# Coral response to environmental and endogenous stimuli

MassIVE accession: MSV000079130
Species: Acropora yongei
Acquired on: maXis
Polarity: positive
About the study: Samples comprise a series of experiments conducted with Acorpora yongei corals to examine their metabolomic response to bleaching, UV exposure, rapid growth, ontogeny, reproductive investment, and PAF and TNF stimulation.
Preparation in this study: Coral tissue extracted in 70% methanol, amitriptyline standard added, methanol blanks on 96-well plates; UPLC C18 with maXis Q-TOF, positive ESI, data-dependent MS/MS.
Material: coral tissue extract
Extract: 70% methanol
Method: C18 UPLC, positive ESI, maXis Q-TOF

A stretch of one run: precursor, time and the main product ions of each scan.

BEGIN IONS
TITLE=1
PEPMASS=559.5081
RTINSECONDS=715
140.961 54
158.964 136
159.963 44
200.958 57
208.141 48
216.918 73
216.939 46
217.932 38
218.917 54
221.040 36
226.949 105
230.942 40
236.161 33
271.978 28
277.931 26
289.096 16
298.902 35
352.894 44
416.869 39
420.880 49
520.009 22
543.375 29
551.350 26
553.647 35
555.404 28
556.526 28
557.348 27
557.489 46
557.526 27
559.514 999
END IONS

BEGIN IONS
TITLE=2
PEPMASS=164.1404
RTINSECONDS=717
106.066 88
107.074 119
110.091 74
117.066 103
120.079 215
121.083 79
122.093 79
125.097 64
132.088 38
133.078 191
134.096 928
135.103 999
136.106 229
144.087 79
144.848 61
146.090 91
148.113 354
149.117 353
150.125 210
162.122 85
164.142 244
END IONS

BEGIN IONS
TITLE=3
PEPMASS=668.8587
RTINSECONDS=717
158.960 373
158.985 114
200.954 99
207.114 132
226.948 999
227.972 176
229.960 117
268.963 132
294.937 157
298.905 109
307.960 154
309.166 117
336.916 134
362.926 674
363.161 94
363.927 271
396.898 142
401.917 114
425.879 99
430.913 718
432.924 112
469.926 102
498.890 261
501.006 117
504.889 107
531.851 112
566.882 253
567.887 139
568.869 97
570.884 99
583.876 124
594.935 114
603.431 117
634.874 326
634.929 109
636.841 99
END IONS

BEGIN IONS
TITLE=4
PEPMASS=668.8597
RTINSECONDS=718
158.962 308
223.835 112
225.990 138
226.952 999
227.956 123
230.748 85
232.216 87
294.933 221
295.946 132
308.221 107
321.145 149
326.909 112
327.903 98
362.925 404
363.950 85
379.927 123
393.914 105
394.876 183
404.915 118
430.910 277
430.971 114
432.964 103
464.857 87
498.906 116
500.913 89
507.159 152
531.383 143
563.466 112
566.881 232
634.877 127
638.836 96
648.084 116
648.910 109
651.884 134
664.854 103
666.950 107
END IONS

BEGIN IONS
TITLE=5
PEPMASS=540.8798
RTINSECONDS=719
129.985 168
132.980 107
135.000 135
153.066 113
158.962 103
174.965 105
175.026 87
183.059 87
197.975 250
198.961 119
200.949 999
200.977 77
204.055 89
221.972 149
226.952 373
254.102 71
265.965 77
266.956 87
270.980 204
281.301 87
293.210 117
310.125 67
336.923 87
430.909 73
437.319 105
475.490 127
481.266 85
497.263 42
537.576 57
538.562 168
538.859 81
539.363 73
END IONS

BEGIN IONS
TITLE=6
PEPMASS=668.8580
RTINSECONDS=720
150.124 133
158.963 550
226.952 999
228.954 260
270.995 124
294.840 133
294.935 488
297.031 124
297.295 147
311.920 124
312.293 127
326.918 138
341.014 110
362.927 590
363.008 183
388.876 169
394.876 164
395.901 110
429.437 166
430.913 545
431.914 234
447.900 150
464.898 119
465.165 124
466.234 172
489.027 181
498.909 570
499.905 271
508.947 113
559.569 144
566.894 271
626.032 110
634.903 147
635.865 124
636.889 172
639.871 113
END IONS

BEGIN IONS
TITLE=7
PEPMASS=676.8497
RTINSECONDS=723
135.004 142
151.141 151
158.960 199
226.952 999
261.148 163
265.968 392
266.959 124
270.981 136
294.939 302
333.951 142
336.933 552
338.957 130
338.998 127
365.026 136
366.910 127
401.942 217
404.914 697
406.916 157
430.926 278
431.914 169
439.307 130
451.293 133
472.906 537
473.934 124
474.941 205
476.459 130
489.057 145
515.890 139
540.886 238
542.906 145
543.277 160
574.948 157
577.112 130
583.893 193
587.852 151
675.113 142
END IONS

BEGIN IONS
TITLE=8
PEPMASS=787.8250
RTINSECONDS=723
158.966 318
200.951 180
226.951 999
228.952 141
242.925 297
243.944 144
265.961 192
267.974 144
294.936 360
310.946 201
311.002 144
362.927 621
378.900 177
379.916 306
404.907 147
430.909 243
432.913 225
446.886 156
447.888 483
448.920 159
453.248 186
456.916 198
491.873 168
499.917 171
515.897 147
515.935 165
522.593 237
600.849 165
625.881 159
626.848 174
640.857 138
669.607 144
676.851 168
732.852 141
785.133 159
785.479 198
END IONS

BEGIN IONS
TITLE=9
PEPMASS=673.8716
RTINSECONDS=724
129.993 176
132.964 126
136.131 166
158.965 437
198.954 166
200.952 679
226.949 688
229.041 129
237.046 160
242.934 189
265.963 999
266.966 201
294.942 380
305.027 101
310.919 185
333.950 119
336.922 663
337.930 116
362.916 151
378.917 122
388.240 104
393.287 189
401.924 116
405.918 101
430.885 151
430.917 104
434.881 141
441.300 129
446.920 135
447.904 116
469.073 138
469.914 132
472.433 135
476.190 119
501.863 145
559.511 119
END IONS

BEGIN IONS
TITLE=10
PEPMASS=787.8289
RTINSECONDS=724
158.963 235
226.950 999
242.928 168
243.940 130
249.162 85
261.158 85
265.974 99
266.957 95
270.968 89
294.943 326
312.377 85
313.007 105
336.922 107
362.922 350
378.905 160
379.916 132
384.102 103
430.908 156
431.909 93
447.893 118
448.903 93
449.906 89
469.916 128
472.913 118
498.918 103
499.893 101
511.909 93
512.945 85
514.903 89
515.133 91
532.849 99
537.924 91
570.857 95
588.088 99
673.950 93
785.188 101
END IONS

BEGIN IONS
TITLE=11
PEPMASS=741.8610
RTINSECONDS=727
129.985 267
135.005 120
158.962 123
174.937 125
200.953 416
216.926 125
226.949 661
239.959 132
242.921 130
265.963 935
266.965 234
267.969 146
270.975 116
296.934 109
336.926 999
362.927 130
363.931 116
368.870 128
375.951 113
378.898 106
380.903 123
401.924 241
403.948 113
404.911 111
430.918 267
431.910 111
435.861 123
438.178 116
469.919 120
498.878 106
515.884 130
566.898 118
573.156 111
610.892 113
685.645 130
712.782 125
END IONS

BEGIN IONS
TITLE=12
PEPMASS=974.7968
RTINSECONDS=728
158.960 154
159.965 129
226.950 999
227.949 152
228.947 133
286.951 124
294.900 101
294.937 390
362.927 555
363.928 94
420.889 94
430.910 722
432.913 154
498.900 656
499.911 217
530.967 111
558.852 124
564.257 99
566.884 684
567.895 96
608.871 109
634.873 592
636.875 96
654.872 103
685.421 126
702.858 309
703.859 107
704.042 122
707.521 101
719.866 99
723.035 99
770.837 221
771.833 124
835.551 105
838.833 116
912.663 109
END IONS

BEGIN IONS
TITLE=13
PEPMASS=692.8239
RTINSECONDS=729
90.975 160
129.983 131
158.962 291
200.948 220
201.955 113
208.940 113
216.924 239
218.920 222
226.952 999
265.966 133
268.960 109
285.944 118
289.167 126
294.938 242
307.192 126
321.032 121
336.937 160
336.961 128
352.897 175
353.911 118
354.897 133
362.925 266
363.932 158
366.896 126
404.921 242
420.890 121
422.892 145
472.882 116
472.915 111
501.284 121
566.883 126
608.883 133
610.842 111
614.832 148
617.006 116
689.533 128
END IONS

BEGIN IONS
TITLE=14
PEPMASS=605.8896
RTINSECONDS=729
106.951 162
129.987 328
158.966 463
165.088 126
184.146 141
200.950 999
201.952 107
216.919 205
221.967 227
226.946 699
226.976 199
230.918 129
240.944 110
242.925 316
243.937 165
249.118 141
250.102 138
265.960 450
266.964 270
270.983 165
294.930 138
333.179 126
333.935 144
336.922 282
340.315 98
359.900 98
376.318 116
379.921 178
393.299 135
393.828 120
436.871 144
502.893 104
545.455 169
547.832 104
549.268 150
567.040 123
END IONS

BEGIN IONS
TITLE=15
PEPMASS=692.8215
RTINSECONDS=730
107.968 125
132.989 100
158.968 117
200.949 117
216.921 314
218.930 187
219.239 90
226.950 999
227.952 114
265.966 196
268.949 100
273.184 142
294.938 156
311.302 102
337.923 96
340.074 94
343.230 92
352.083 81
352.898 214
354.894 343
356.109 106
362.926 152
366.912 94
404.915 233
406.961 81
407.962 90
419.050 92
421.870 114
421.960 121
422.978 94
431.919 102
435.899 104
447.901 181
472.907 85
473.312 121
561.477 127
END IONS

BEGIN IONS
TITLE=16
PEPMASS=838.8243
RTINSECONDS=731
90.978 38
135.102 40
158.962 133
160.979 48
173.078 51
174.938 43
226.950 713
229.083 67
294.937 222
362.926 732
363.934 41
364.408 37
383.206 46
389.339 43
430.914 999
431.010 46
431.912 187
432.920 41
451.890 39
464.993 40
469.122 53
472.930 42
498.903 286
499.915 38
500.905 41
559.541 48
563.847 41
566.895 203
566.961 39
567.893 59
568.902 51
634.885 65
702.860 51
770.862 75
771.829 40
796.816 42
END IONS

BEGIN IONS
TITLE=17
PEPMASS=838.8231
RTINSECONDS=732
158.963 182
226.951 728
227.957 45
228.957 36
240.970 43
294.941 204
352.906 44
362.926 566
363.931 88
364.951 47
367.290 50
385.240 37
405.908 34
430.914 999
431.921 222
432.947 47
437.189 38
498.901 377
499.909 63
500.905 49
514.883 34
548.469 35
558.902 43
566.892 187
567.901 49
576.938 39
588.318 35
634.875 80
702.864 77
712.541 34
723.130 42
731.847 52
732.843 41
770.842 63
781.743 46
835.687 37
END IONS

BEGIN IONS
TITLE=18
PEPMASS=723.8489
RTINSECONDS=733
158.964 141
176.071 126
200.956 245
226.950 999
244.943 106
265.960 93
270.976 93
276.938 95
312.920 108
327.178 110
336.925 195
338.942 97
352.981 108
362.922 153
365.161 149
366.909 95
379.942 100
382.078 97
383.305 91
400.911 102
401.940 91
404.912 205
429.075 106
430.914 153
431.936 120
436.253 108
448.872 108
453.166 95
471.860 100
472.898 95
498.899 133
548.823 97
566.896 135
573.087 95
587.550 147
685.441 178
END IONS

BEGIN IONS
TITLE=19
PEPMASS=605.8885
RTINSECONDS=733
106.949 130
128.956 154
129.987 157
158.963 157
159.976 170
175.950 185
177.978 121
197.972 127
200.954 690
212.242 148
226.950 999
228.960 151
230.058 115
242.917 115
243.944 121
251.092 118
265.963 478
266.971 133
300.989 142
301.206 118
336.924 151
338.920 166
341.195 194
352.901 118
362.167 142
362.921 170
366.898 164
379.919 133
401.286 139
404.906 118
430.676 142
509.123 130
524.861 142
602.492 154
603.388 124
603.543 142
END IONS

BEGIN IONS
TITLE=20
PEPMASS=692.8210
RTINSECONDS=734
135.006 177
158.966 137
196.066 161
200.953 171
205.045 128
216.924 454
218.917 155
226.955 999
227.956 195
228.958 122
232.085 152
283.257 125
298.915 110
336.932 201
350.057 113
352.788 152
352.897 624
353.091 116
354.894 228
355.192 134
362.925 201
367.917 116
383.201 125
404.918 402
411.873 143
420.883 131
421.914 125
430.921 128
434.913 161
472.909 186
490.193 131
490.898 137
502.889 128
504.903 171
647.899 125
689.433 128
END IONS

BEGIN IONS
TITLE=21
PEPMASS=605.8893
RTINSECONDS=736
90.979 137
129.983 316
158.964 377
169.107 173
197.973 249
199.975 167
200.954 783
216.927 115
226.954 999
227.953 103
242.931 167
243.939 103
265.964 659
266.000 191
266.965 155
267.967 179
268.929 234
268.968 152
298.904 125
310.924 167
330.249 210
334.283 115
336.925 206
361.301 131
379.911 125
401.921 173
417.286 140
419.227 112
430.917 121
433.291 125
434.879 125
489.267 206
537.267 158
539.410 131
590.551 134
603.382 106
END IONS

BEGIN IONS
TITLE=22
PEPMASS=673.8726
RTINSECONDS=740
132.989 172
158.963 356
174.934 140
197.980 175
198.971 204
200.954 999
207.104 150
216.915 159
226.951 620
234.992 194
242.963 130
265.963 700
267.966 143
268.936 302
268.964 204
294.937 137
302.153 191
336.929 410
337.912 140
362.935 134
373.937 150
379.914 156
401.927 175
402.969 223
410.236 134
420.869 197
437.196 137
447.902 153
467.111 150
474.920 153
498.900 232
514.895 143
534.156 130
535.325 146
605.381 134
670.406 150
END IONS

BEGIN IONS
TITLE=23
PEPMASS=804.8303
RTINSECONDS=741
158.968 140
200.944 154
216.926 106
226.951 999
228.996 111
266.863 132
269.000 119
294.939 98
315.028 207
362.925 421
394.884 109
425.077 138
430.913 307
431.907 122
431.961 117
462.982 117
469.919 132
498.896 209
500.903 125
541.911 130
566.891 183
598.867 140
600.948 95
608.863 119
634.866 125
634.883 140
636.904 106
670.200 95
687.925 98
702.867 217
703.880 130
757.412 114
770.838 164
772.841 119
797.764 111
802.679 172
END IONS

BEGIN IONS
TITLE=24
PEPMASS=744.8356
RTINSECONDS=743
56.043 131
129.991 181
158.971 278
198.961 164
200.950 137
226.953 394
265.962 254
267.961 187
294.940 178
333.949 222
336.925 526
362.827 140
393.278 175
401.938 251
404.913 356
404.983 169
405.908 152
405.940 140
407.008 146
412.777 161
422.040 161
430.913 470
469.931 237
470.936 164
472.906 999
473.908 237
537.915 181
538.908 161
541.902 205
566.895 140
608.903 216
630.804 131
634.848 140
634.877 213
702.901 149
715.888 169
END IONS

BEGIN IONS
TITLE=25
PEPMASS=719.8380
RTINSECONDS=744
158.965 168
174.959 78
200.951 165
226.953 999
228.961 106
230.932 85
242.926 500
243.941 268
244.981 92
255.107 81
265.955 163
294.943 111
299.118 84
310.920 157
311.935 89
326.905 73
336.930 81
353.199 82
362.927 260
363.927 155
378.906 142
379.918 125
401.938 76
404.927 217
429.291 79
430.914 204
430.955 85
433.909 78
434.249 79
447.910 179
451.021 73
498.912 90
523.481 90
572.545 90
634.889 73
672.673 79
END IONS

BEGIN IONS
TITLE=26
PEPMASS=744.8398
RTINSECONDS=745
150.127 264
158.962 326
200.953 360
226.952 999
242.755 165
242.924 206
265.962 323
294.936 165
334.796 168
334.959 168
336.931 323
352.884 233
362.924 391
372.238 161
399.147 165
401.943 264
404.917 299
404.923 354
405.906 182
447.889 165
469.922 697
470.948 196
472.907 769
473.912 182
474.939 450
520.365 233
540.890 577
544.909 175
583.887 199
608.874 306
625.864 185
634.876 213
651.935 189
676.843 213
682.998 165
714.911 172
END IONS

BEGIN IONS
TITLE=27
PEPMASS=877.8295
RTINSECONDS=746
129.985 147
135.001 159
158.963 271
217.106 236
226.951 999
265.961 262
294.946 136
333.944 133
334.978 156
353.074 153
362.923 563
392.949 212
401.945 392
402.925 141
403.929 186
404.915 292
430.907 248
431.937 162
469.925 395
470.941 156
472.909 427
498.881 242
515.894 165
535.625 133
537.902 168
540.899 186
566.897 245
605.955 156
606.919 239
651.884 192
702.860 144
704.869 153
743.392 150
744.884 180
828.958 147
852.013 144
END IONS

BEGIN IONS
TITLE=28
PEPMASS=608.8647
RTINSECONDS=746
107.987 149
129.918 152
158.963 292
174.934 174
187.175 183
200.951 682
226.955 378
226.991 192
227.069 189
242.922 381
265.204 177
265.960 362
266.956 171
268.964 201
270.977 271
294.938 155
336.929 999
337.005 171
337.933 165
339.046 171
353.197 161
362.924 265
379.919 228
391.127 146
401.933 262
402.942 259
404.911 630
430.913 207
447.909 238
454.147 192
466.392 161
472.900 247
524.216 216
605.571 155
605.625 165
607.296 146
END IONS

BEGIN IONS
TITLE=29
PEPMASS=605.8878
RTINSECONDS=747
129.991 196
158.964 156
161.932 147
197.973 159
198.996 159
200.953 999
201.952 139
226.948 696
227.952 113
240.975 113
242.919 153
265.962 653
267.975 124
268.941 202
268.967 113
281.128 127
294.933 141
336.922 399
336.994 115
352.912 150
357.887 110
361.163 133
362.926 110
378.882 107
399.178 124
401.934 118
448.313 113
474.897 113
503.412 139
537.250 113
542.939 113
549.320 110
549.828 156
569.859 141
588.214 167
603.403 127
END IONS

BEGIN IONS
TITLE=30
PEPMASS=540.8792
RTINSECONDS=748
71.064 165
129.987 149
135.007 146
158.967 453
197.970 256
198.949 115
198.977 69
200.952 999
202.958 157
210.171 43
221.971 85
226.950 541
227.949 125
230.923 149
242.932 93
243.935 133
249.904 136
265.965 115
266.980 234
269.997 101
270.982 104
282.272 107
326.023 72
388.323 123
469.208 85
472.248 179
481.225 85
538.267 75
539.228 83
539.283 99
END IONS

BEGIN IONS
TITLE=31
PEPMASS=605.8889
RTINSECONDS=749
129.991 155
158.964 164
165.178 164
179.100 167
197.980 212
198.983 164
200.952 629
216.924 119
226.949 999
242.957 128
252.880 107
265.107 122
265.961 534
266.002 140
266.967 107
267.856 119
268.951 128
270.965 134
325.154 209
333.946 101
336.926 146
337.028 116
362.922 173
371.152 161
401.947 122
403.009 134
404.904 158
430.923 149
434.882 122
443.930 113
469.920 110
478.814 173
499.909 164
517.201 152
536.587 125
603.410 128
END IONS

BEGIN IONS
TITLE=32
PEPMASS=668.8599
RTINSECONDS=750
92.990 54
158.848 53
158.963 150
159.059 49
226.952 999
227.038 65
227.969 97
228.949 50
243.945 51
294.938 154
336.931 49
362.930 246
394.305 65
394.962 69
405.372 46
430.917 288
431.976 64
447.087 46
451.886 66
462.850 51
463.161 76
493.105 70
498.912 127
499.898 65
530.852 47
531.054 57
532.872 103
534.219 50
566.894 142
567.891 53
599.889 58
634.870 161
643.166 92
651.871 68
665.508 54
665.611 50
END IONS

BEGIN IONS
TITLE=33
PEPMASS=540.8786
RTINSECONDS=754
90.980 133
107.967 151
129.993 394
132.987 173
134.883 148
135.003 91
135.932 79
158.964 309
174.951 154
197.980 203
198.961 136
200.953 999
201.959 121
202.961 182
203.895 115
216.925 100
218.966 94
226.949 254
242.927 151
249.157 106
255.012 148
264.920 103
265.952 209
268.962 103
269.086 106
272.081 127
289.138 67
294.953 166
336.928 194
351.134 136
378.912 106
END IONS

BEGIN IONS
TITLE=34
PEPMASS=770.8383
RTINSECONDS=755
106.949 39
158.963 199
174.951 29
181.025 30
226.951 999
227.956 69
228.956 56
229.874 27
242.917 26
294.941 325
296.943 30
311.019 26
343.132 29
353.913 38
362.928 691
363.172 29
363.927 42
364.939 29
366.906 30
379.206 25
404.910 28
415.166 33
430.916 482
431.922 56
434.883 44
498.902 105
556.849 31
566.896 39
566.949 29
598.884 42
634.869 53
702.816 29
702.858 36
703.877 28
728.380 27
768.392 26
END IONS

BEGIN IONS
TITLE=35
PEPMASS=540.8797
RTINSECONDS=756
129.988 705
130.991 140
135.001 362
158.965 275
160.967 190
196.102 134
197.985 187
200.953 999
201.959 184
215.987 112
226.954 656
238.115 156
242.923 125
243.016 144
248.159 169
249.104 156
249.154 128
254.291 128
265.967 115
266.760 115
268.965 128
270.977 128
298.908 115
321.284 103
336.922 137
339.224 178
362.937 119
385.272 187
405.271 147
409.352 212
426.869 103
439.285 197
447.899 156
517.352 147
537.631 115
539.330 156
END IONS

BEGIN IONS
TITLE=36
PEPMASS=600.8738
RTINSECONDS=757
107.967 67
129.991 73
156.870 61
158.963 455
159.964 83
200.894 77
200.962 113
226.951 999
228.957 110
257.930 76
294.944 115
301.027 80
311.925 65
315.291 64
328.894 83
333.240 71
337.252 76
352.900 65
362.927 143
379.896 71
412.199 79
422.907 87
430.912 556
432.914 68
447.899 77
463.070 71
498.910 148
499.911 80
527.381 87
532.457 70
536.400 95
543.346 62
566.904 97
568.884 71
598.220 67
599.361 71
END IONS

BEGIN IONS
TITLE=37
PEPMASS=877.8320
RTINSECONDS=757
158.959 162
174.936 233
216.924 168
221.115 171
226.951 999
228.961 125
243.945 131
265.967 202
266.958 148
333.959 137
336.932 131
338.265 157
362.927 552
401.931 128
402.899 142
404.925 248
430.920 322
469.936 498
472.908 393
473.063 131
479.273 148
514.892 145
537.915 165
539.239 159
540.890 225
566.903 142
605.105 131
608.873 174
634.884 239
676.892 125
712.133 128
744.832 185
770.832 162
854.840 145
855.859 145
856.866 159
END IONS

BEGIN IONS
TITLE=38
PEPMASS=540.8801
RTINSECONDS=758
121.102 138
129.987 243
133.082 164
135.002 125
158.964 215
159.969 107
174.956 69
181.077 112
197.980 135
198.980 118
199.975 148
200.956 999
201.159 84
226.949 488
242.926 105
248.046 115
265.963 197
267.977 156
270.279 84
277.140 143
293.138 128
305.039 135
335.102 84
336.927 120
337.928 151
339.038 112
362.930 107
379.911 138
405.223 107
430.913 79
509.263 105
531.595 77
538.255 87
538.615 143
539.243 138
539.322 92
END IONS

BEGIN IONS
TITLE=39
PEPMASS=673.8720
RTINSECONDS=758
129.989 107
132.992 128
158.963 187
197.980 118
198.989 185
200.952 999
226.953 575
227.952 133
242.933 111
243.948 137
265.964 476
266.991 104
268.831 102
268.985 104
294.939 182
301.207 170
316.150 133
333.033 102
335.033 121
336.934 298
352.896 213
353.083 137
362.930 173
366.902 128
367.181 135
375.927 118
379.920 104
394.321 104
399.065 104
402.951 118
404.214 116
447.910 107
579.897 114
605.502 109
606.212 104
671.533 161
END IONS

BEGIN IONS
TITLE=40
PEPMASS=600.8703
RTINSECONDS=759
90.978 121
137.055 119
158.963 408
216.926 114
219.105 135
226.951 999
227.952 193
242.923 95
259.923 91
260.983 83
265.955 97
294.940 260
326.884 76
362.694 99
362.924 396
363.926 87
420.883 85
430.914 347
431.388 80
431.921 95
459.911 85
488.871 85
498.896 83
498.905 136
500.904 97
501.947 83
502.799 104
502.924 97
557.563 82
565.325 161
566.879 83
568.936 104
572.864 93
598.397 97
598.436 106
598.587 78
END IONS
